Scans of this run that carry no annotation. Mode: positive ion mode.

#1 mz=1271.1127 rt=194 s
106.064 16
115.108 9
160.048 8
161.044 8
174.051 16
193.057 10
333.106 8
348.974 8
349.877 9
350.117 100
351.123 16
352.126 11
353.399 9
372.107 12
388.076 11
394.085 7
922.009 14
1069.939 8

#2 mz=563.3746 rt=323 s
159.132 9
244.897 10
247.905 8
273.109 9
290.042 12
300.949 11
310.136 12
313.157 10
319.937 8
322.988 8
349.047 12
389.206 8
396.807 10
469.335 8
489.160 10
496.805 8
504.307 9
563.380 100

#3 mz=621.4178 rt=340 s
129.099 10
159.105 8
181.043 8
229.048 10
230.256 10
263.220 8
342.921 10
347.063 8
353.955 10
354.928 11
391.897 8
439.257 8
458.137 13
481.109 9
548.952 14
584.280 8
614.968 8
621.412 100

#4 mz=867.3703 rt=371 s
152.010 4
251.020 4
288.308 4
296.031 4
367.162 5
367.199 5
416.780 4
425.186 5
438.183 5
453.166 100
454.172 29
455.168 13
456.729 5
456.815 4
466.777 4
497.004 4
523.113 4
558.180 4

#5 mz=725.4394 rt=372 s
155.042 11
178.065 14
193.122 14
217.070 15
221.039 17
262.247 13
335.937 13
356.973 13
378.183 13
406.356 15
428.213 15
437.191 100
437.286 13
438.200 17
439.206 25
503.821 16
562.288 13
687.048 13

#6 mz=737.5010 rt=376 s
136.070 8
164.075 7
303.112 7
313.259 7
321.243 8
323.106 9
350.137 7
385.880 8
429.213 8
438.209 10
439.683 8
447.192 7
462.907 8
600.907 8
662.199 8
692.938 7
701.583 7
737.502 100

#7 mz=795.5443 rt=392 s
86.096 8
117.090 9
118.095 10
184.078 8
198.137 7
351.939 8
355.206 8
359.226 11
373.197 7
383.108 10
409.258 8
447.495 7
521.196 12
555.787 9
592.289 8
619.531 9
792.424 8
795.538 100

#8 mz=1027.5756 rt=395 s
185.169 5
216.064 7
265.188 5
287.233 5
330.273 7
360.327 5
361.273 18
385.271 30
502.292 71
503.302 34
504.301 8
508.285 14
509.284 7
510.291 6
524.270 11
526.294 100
527.295 24
528.302 10

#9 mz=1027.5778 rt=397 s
287.246 18
337.797 12
361.271 44
366.184 12
385.266 28
386.290 18
387.287 14
398.286 13
502.290 100
502.381 13
508.276 21
524.278 28
524.899 16
526.295 75
527.298 31
528.302 15
566.317 20
570.267 14

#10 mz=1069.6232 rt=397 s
104.108 10
184.071 11
502.289 5
502.354 5
526.326 5
544.338 100
545.344 40
546.248 5
546.344 7
548.272 18
566.325 16
567.314 7
568.338 29
569.341 22
570.261 7
570.346 8
571.246 5
590.324 6

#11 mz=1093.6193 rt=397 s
104.106 29
105.108 12
518.793 8
530.989 7
544.338 8
566.323 34
566.408 8
567.320 13
568.339 100
568.425 7
569.339 50
570.251 14
570.347 14
575.825 8
590.313 18
591.323 11
592.331 8
1088.650 8

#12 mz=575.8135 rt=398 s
90.958 9
104.108 17
109.103 8
155.008 21
160.122 8
170.111 10
173.035 10
184.076 8
239.231 8
310.949 8
313.272 100
314.276 33
315.289 10
317.062 8
335.075 8
339.176 8
415.154 12
523.726 11

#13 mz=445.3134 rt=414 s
133.098 10
163.000 10
164.932 18
183.023 11
184.071 12
201.168 10
209.761 11
216.906 12
297.233 11
321.208 10
331.181 10
360.003 11
363.993 9
393.883 10
401.165 11
433.168 9
443.334 9
445.313 100

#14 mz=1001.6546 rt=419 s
104.106 11
310.805 9
341.299 9
346.149 8
394.289 9
410.055 8
485.268 14
522.351 100
523.356 13
524.358 11
544.203 8
544.334 22
548.282 9
561.317 13
796.834 8
919.087 9
964.934 8
967.980 9

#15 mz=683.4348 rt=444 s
182.907 11
284.326 11
287.189 14
311.047 10
337.250 11
366.135 11
367.254 19
374.247 11
395.356 10
397.229 12
483.720 11
502.159 10
560.668 14
675.804 14
679.447 14
680.401 12
681.370 12
683.432 100

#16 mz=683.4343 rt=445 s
88.047 16
185.158 16
210.124 15
244.024 16
254.981 17
293.230 16
365.192 17
374.266 19
390.808 17
402.123 19
406.905 20
472.065 15
505.312 17
537.391 16
586.228 19
662.808 18
680.462 18
683.432 100

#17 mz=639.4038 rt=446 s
125.083 13
162.979 14
184.073 10
186.076 12
213.012 11
234.970 12
284.953 11
293.209 10
306.046 11
319.233 9
337.235 11
398.905 9
403.184 10
421.754 11
465.240 10
468.237 18
477.249 9
639.404 100

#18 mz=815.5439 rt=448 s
104.106 6
184.070 20
293.278 5
300.973 5
302.161 6
321.147 6
347.208 5
417.239 6
449.364 6
535.847 5
537.395 100
537.456 11
538.397 43
539.389 9
546.358 11
548.161 6
548.357 6
555.244 6

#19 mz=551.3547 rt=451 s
98.986 11
105.106 10
109.097 10
164.929 8
184.073 45
184.105 9
185.072 8
216.927 9
271.152 8
277.211 8
279.151 10
281.046 9
316.179 9
357.172 9
434.658 8
478.283 9
531.223 9
551.352 100

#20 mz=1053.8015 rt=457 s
318.134 10
399.180 8
457.117 8
521.151 8
526.273 11
537.397 100
538.210 11
538.396 58
539.165 10
539.387 14
539.429 8
540.406 11
622.187 8
623.378 9
626.673 12
654.000 9
736.306 10
989.436 8

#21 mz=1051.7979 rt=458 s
342.384 7
381.189 7
382.833 8
399.168 10
471.008 7
488.300 8
537.394 100
538.400 51
539.381 8
539.393 8
539.411 11
575.173 7
610.993 11
628.246 9
744.322 7
825.042 7
886.639 9
1006.013 8

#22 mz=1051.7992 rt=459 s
140.064 9
323.249 9
345.207 12
371.169 9
390.969 9
488.331 9
516.438 8
537.394 100
538.395 48
538.487 12
539.404 17
665.068 11
672.903 8
695.390 9
732.923 8
922.570 9
982.932 10
1005.571 8

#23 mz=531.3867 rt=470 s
110.899 12
113.089 11
115.021 24
143.019 18
143.038 12
217.062 12
246.974 14
253.103 13
259.980 13
301.902 12
307.269 12
308.120 12
327.768 12
373.152 11
383.751 11
401.192 15
433.263 12
531.384 100

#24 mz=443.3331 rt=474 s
124.934 8
142.946 7
163.935 9
205.126 8
219.991 12
239.004 8
242.174 7
299.180 11
299.211 7
303.078 7
321.230 9
327.207 10
338.844 10
360.290 7
370.737 13
385.158 7
441.127 9
443.337 100

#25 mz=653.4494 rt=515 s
140.067 39
141.068 11
154.940 12
230.012 10
269.188 12
285.974 10
337.717 12
347.200 12
349.209 100
349.254 14
349.261 27
350.215 48
355.210 12
359.147 11
361.205 10
509.388 11
555.352 10
651.361 10

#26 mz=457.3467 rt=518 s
95.100 11
123.116 10
151.087 9
163.147 8
175.020 8
177.051 12
177.135 9
244.052 10
257.205 8
258.140 9
291.198 8
305.195 10
311.773 9
334.198 8
343.223 9
379.313 8
455.223 9
457.348 100

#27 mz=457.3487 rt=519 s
93.052 7
109.981 7
147.116 9
157.001 8
195.058 10
224.004 13
224.165 9
237.887 10
266.770 13
267.115 10
272.063 8
274.145 9
335.191 8
369.130 8
378.168 8
413.257 7
415.268 10
457.351 100

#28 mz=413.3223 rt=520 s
81.073 8
121.100 8
130.989 7
145.084 8
157.011 7
171.006 9
173.098 6
175.151 12
185.175 6
199.003 7
204.077 6
260.859 6
285.127 6
322.356 7
338.207 7
345.126 7
371.157 9
413.322 100

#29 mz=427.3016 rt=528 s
95.082 15
137.122 18
145.098 15
177.051 13
189.003 14
198.135 16
198.922 17
267.284 13
285.195 16
311.265 12
317.138 18
324.333 17
343.057 13
367.220 13
371.181 14
400.682 20
425.203 15
427.300 100

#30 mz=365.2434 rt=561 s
101.024 100
111.085 70
125.005 83
138.071 59
149.022 94
150.036 100
153.122 62
169.005 70
183.205 78
184.183 59
184.888 59
185.061 75
195.177 59
265.278 74
319.301 65
324.318 52
324.354 68
327.228 84

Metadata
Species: Mus musculus
MS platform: maXis
Preparation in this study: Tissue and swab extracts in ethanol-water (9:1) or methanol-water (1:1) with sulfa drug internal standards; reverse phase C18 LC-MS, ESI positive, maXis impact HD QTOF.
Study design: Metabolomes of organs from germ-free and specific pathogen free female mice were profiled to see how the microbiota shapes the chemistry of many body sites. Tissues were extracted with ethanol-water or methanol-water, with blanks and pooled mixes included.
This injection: genotype: germ free; health: healthy; sex: female; method: extraction methanol-water (1:1); C18 positive ESI; extract: methanol-water (1:1)
Study: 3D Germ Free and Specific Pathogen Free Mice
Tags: mouse
MassIVE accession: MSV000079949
